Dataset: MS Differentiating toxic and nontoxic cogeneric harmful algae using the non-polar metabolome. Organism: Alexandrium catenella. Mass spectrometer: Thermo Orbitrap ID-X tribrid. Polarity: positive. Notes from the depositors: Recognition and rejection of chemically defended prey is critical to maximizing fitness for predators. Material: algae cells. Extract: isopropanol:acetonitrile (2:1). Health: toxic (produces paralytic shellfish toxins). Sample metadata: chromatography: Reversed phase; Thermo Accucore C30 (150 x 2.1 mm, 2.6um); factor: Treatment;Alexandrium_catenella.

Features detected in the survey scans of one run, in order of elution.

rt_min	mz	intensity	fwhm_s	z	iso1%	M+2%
6.99	1002.776	1.2e6	7	-	-	-
6.99	822.661	9.8e5	5	1	40	-
6.99	1652.291	5.4e5	2	1	70	-
6.99	1036.797	4.6e5	6	-	-	-
6.99	855.590	4.0e5	3	-	-	-
7.00	878.745	2.8e6	6	1	61	-
7.01	915.705	1.6e6	8	1	49	-
7.01	852.729	1.5e6	7	1	60	-
7.01	868.703	1.4e6	3	1	43	-
7.01	758.630	1.1e6	3	1	47	-
7.01	889.690	8.6e5	8	1	67	-
7.01	846.661	8.5e5	7	1	56	-
7.01	883.700	5.5e5	4	-	-	-
7.01	813.659	4.9e5	4	-	-	-
7.01	955.816	4.6e5	8	-	-	-
7.01	948.823	4.1e5	6	-	-	-
7.01	949.826	4.1e5	8	-	-	-
7.02	782.666	3.4e6	4	1	60	21
7.02	796.682	2.4e6	4	1	67	17
7.02	712.588	1.5e6	4	1	68	-
7.02	872.677	1.3e6	6	-	-	-
7.02	892.797	9.3e5	4	-	-	-
7.02	832.703	7.6e5	6	1	55	-
7.02	902.781	4.8e5	7	-	-	-
7.02	695.561	4.2e5	3	-	-	-
7.03	808.703	2.7e6	4	1	55	-
7.03	904.760	2.3e6	4	-	-	-
7.03	941.663	1.2e6	7	1	79	33
7.03	909.716	5.3e5	3	-	-	-
7.03	917.663	5.1e5	3	-	-	-
7.03	892.705	4.2e5	4	1	77	-
7.03	1020.802	2.3e6	3	1	73	32
7.03	878.781	1.6e6	4	1	61	-
7.03	859.722	1.0e6	5	1	22	-
7.03	928.797	8.4e5	4	1	58	-
7.03	928.739	8.0e5	4	1	61	-
7.03	942.755	8.0e5	4	1	68	-
7.03	1200.959	7.3e5	4	1	79	-
7.03	942.812	5.5e5	4	-	-	-
7.03	996.750	4.5e5	8	-	-	-
7.03	906.767	4.2e5	3	-	-	-
7.04	882.718	3.9e6	5	1	61	-
7.04	1006.786	3.3e6	4	1	77	32
7.04	885.737	3.1e6	8	-	-	-
7.04	952.760	2.9e6	13	1	62	-
7.04	888.699	2.8e6	4	1	18	-
7.04	952.797	2.3e6	4	1	87	-
7.04	1024.854	2.3e6	3	1	59	31
7.04	902.744	2.2e6	5	1	63	-
7.04	912.756	1.8e6	8	1	22	-
7.04	1158.818	1.5e6	3	1	73	30
7.04	899.695	1.4e6	4	-	-	-
7.04	985.747	1.3e6	4	-	-	-
7.04	1038.870	1.1e6	3	1	70	-
7.04	966.812	1.0e6	5	1	66	-
7.04	173.448	9.4e5	6	-	-	-
7.04	1931.412	9.2e5	2	1	111	92
7.04	918.719	8.6e5	4	1	66	-
7.04	960.765	6.5e5	7	-	-	-
7.04	996.801	6.4e5	3	1	84	-
7.04	957.716	5.1e5	9	-	-	-
7.04	1064.885	4.8e5	3	1	78	-
7.04	973.827	3.9e5	6	-	-	-
7.04	835.722	3.9e5	7	-	-	-
7.05	1046.817	3.9e6	3	1	84	37
7.05	978.813	3.6e6	3	1	59	-
7.05	974.724	3.6e6	3	1	80	32
7.05	959.731	2.6e6	4	1	62	23
7.05	1013.734	1.7e6	3	-	-	-
7.05	992.827	1.6e6	4	1	82	-
7.05	978.776	1.5e6	8	1	67	-
7.05	991.757	1.5e6	4	1	42	-
7.05	898.692	1.5e6	4	-	-	-
7.05	1956.416	1.3e6	3	1	55	-
7.05	1042.786	1.2e6	3	1	62	-
7.05	876.729	1.0e6	5	-	-	-
7.05	988.853	8.3e5	3	1	63	-
7.05	924.708	8.1e5	3	-	-	-
7.05	918.776	7.6e5	4	-	-	-
7.05	1050.870	7.2e5	3	1	81	-
7.05	837.738	6.2e5	7	-	-	-
7.05	1022.838	5.2e5	7	-	-	-
7.05	1007.652	4.9e5	4	-	-	-
7.05	1008.823	4.6e5	4	-	-	-
7.05	772.645	4.3e5	4	-	-	-
7.05	1004.828	4.2e5	4	1	68	-
7.05	891.706	3.9e5	4	-	-	-
7.06	967.679	2.1e6	4	1	73	35
7.06	862.750	1.3e6	3	1	37	-
7.06	1606.153	1.2e6	3	1	122	84
7.06	1103.773	8.1e5	4	1	74	-
7.06	919.779	7.2e5	3	-	-	-
7.06	836.734	6.7e5	6	-	-	-
7.06	901.548	6.4e5	3	-	-	-
7.06	1398.936	5.0e5	4	-	-	-
7.06	958.776	4.4e5	4	-	-	-
7.06	1367.405	4.2e5	3	1	79	-
7.06	947.811	4.2e5	4	-	-	-
7.06	868.739	3.9e5	3	-	-	-
7.07	1124.834	2.9e6	4	1	70	22
7.07	1224.865	2.8e6	3	1	89	45
7.07	860.734	1.0e6	5	1	63	-
7.07	981.831	7.9e5	7	-	-	-
7.07	1379.106	7.7e5	3	1	91	-
7.07	854.723	5.9e5	3	-	-	-
7.07	1339.042	5.9e5	2	1	90	-
7.07	173.449	5.8e5	6	-	-	-
7.07	1829.366	5.8e5	2	1	150	-
7.07	1250.881	5.7e5	3	1	72	-
7.07	994.330	5.5e5	2	1	92	-
7.07	913.690	4.5e5	3	1	62	-
7.08	784.645	3.2e6	4	1	56	17
7.08	492.405	1.8e6	14	-	-	-
7.08	907.758	1.2e6	3	-	-	-
7.08	842.635	6.9e5	2	-	-	-
7.08	867.639	6.2e5	3	-	-	-
7.08	458.420	5.8e5	13	-	-	-
7.08	823.665	4.3e5	3	-	-	-
7.08	1437.147	4.2e5	3	-	-	-
7.08	1084.802	3.9e5	2	-	-	-
7.09	1155.327	2.4e6	4	1	86	75
7.09	1232.886	1.3e6	6	1	93	45
7.09	810.661	1.0e6	4	1	59	-
7.09	1028.791	8.0e5	5	1	76	-
7.09	536.577	7.2e5	3	-	-	-
7.09	841.632	6.9e5	6	-	-	-
7.09	804.672	6.8e5	3	1	67	-
7.09	958.807	6.8e5	3	1	58	-
7.09	888.766	6.5e5	3	-	-	-
7.09	1006.807	6.3e5	3	1	71	-
7.09	888.728	6.3e5	4	-	-	-
7.09	972.823	5.5e5	7	-	-	-
7.10	938.781	3.1e6	4	1	69	22
7.10	1169.342	5.2e5	3	1	95	84
7.11	1200.938	3.8e6	4	1	97	35
7.11	990.797	2.0e6	3	1	89	23
7.11	964.797	1.4e6	4	1	55	-
7.11	930.776	1.0e6	2	1	55	-
7.11	760.645	7.5e5	3	-	-	-
7.11	943.736	6.7e5	3	1	43	-
7.11	998.787	4.8e5	2	-	-	-
7.11	647.559	4.0e5	2	-	-	-
7.11	413.266	3.9e5	3	-	-	-
7.12	1008.802	3.1e6	3	1	86	26
7.12	1082.817	2.5e6	3	1	79	34
7.12	1080.823	2.0e6	6	1	66	-
7.12	943.679	1.7e6	2	1	67	-
7.12	642.603	1.5e6	3	1	44	-
7.12	1096.833	1.5e6	2	1	95	37
7.12	902.744	1.5e6	4	-	-	-
7.12	1017.694	1.4e6	2	1	75	-
7.12	909.716	1.3e6	3	1	60	-
7.12	966.755	1.1e6	2	1	79	-
7.12	1040.770	9.8e5	2	1	72	-
7.12	932.792	6.4e5	4	1	73	-
7.12	948.823	6.1e5	3	-	-	-
7.12	913.672	4.1e5	4	-	-	-
7.13	950.838	4.2e6	3	1	65	23
7.13	859.700	3.5e6	2	-	-	-
7.13	1058.817	2.9e6	3	1	67	33
7.13	878.745	2.8e6	3	1	56	-
7.13	924.823	2.7e6	3	1	58	-
7.13	1022.817	2.2e6	3	1	79	25
7.13	908.792	2.0e6	3	1	66	-
7.13	964.854	1.9e6	2	1	70	-
7.13	1016.770	1.0e6	2	-	-	-
7.13	762.661	9.8e5	3	-	-	-
7.13	994.698	9.1e5	2	-	-	-
7.13	982.786	8.7e5	7	-	-	-
7.13	974.839	7.6e5	4	1	87	-
7.13	883.700	5.9e5	3	-	-	-
7.13	832.739	5.7e5	2	-	-	-
7.13	930.812	4.7e5	4	-	-	-
7.13	810.697	4.0e5	4	-	-	-
7.14	1018.865	1.3e6	3	1	65	-
7.14	1073.836	1.3e6	3	-	-	-
7.14	1341.079	1.1e6	4	1	99	44
7.14	920.770	1.0e6	6	1	93	-
7.14	1393.122	9.2e5	3	1	81	51
7.14	1723.403	1.3e6	3	1	115	52
7.14	1032.880	8.4e5	4	-	-	-
7.14	1107.842	6.7e5	4	-	-	-
7.14	1299.032	5.2e5	3	-	-	-
7.15	1858.400	1.3e6	6	-	-	-
7.15	1750.421	1.0e6	3	1	83	-
7.15	1781.367	7.1e5	3	1	123	91
7.15	908.624	6.7e5	4	-	-	-
7.15	1832.386	6.5e5	3	1	139	-
7.15	1709.277	6.3e5	3	-	-	-
7.15	1133.857	5.1e5	10	-	-	-
7.15	941.721	4.3e5	6	-	-	-
7.16	1734.290	2.5e6	4	1	119	84
7.16	173.448	2.2e6	3	-	-	-
7.16	927.719	1.9e6	3	1	35	-
7.16	595.472	1.6e6	3	-	-	-
7.16	982.749	1.5e6	4	1	70	-
7.16	569.457	1.1e6	4	-	-	-
7.16	894.248	8.3e5	4	-	-	-
7.16	1182.949	7.7e5	3	1	113	-
7.16	1857.397	6.3e5	6	-	-	-
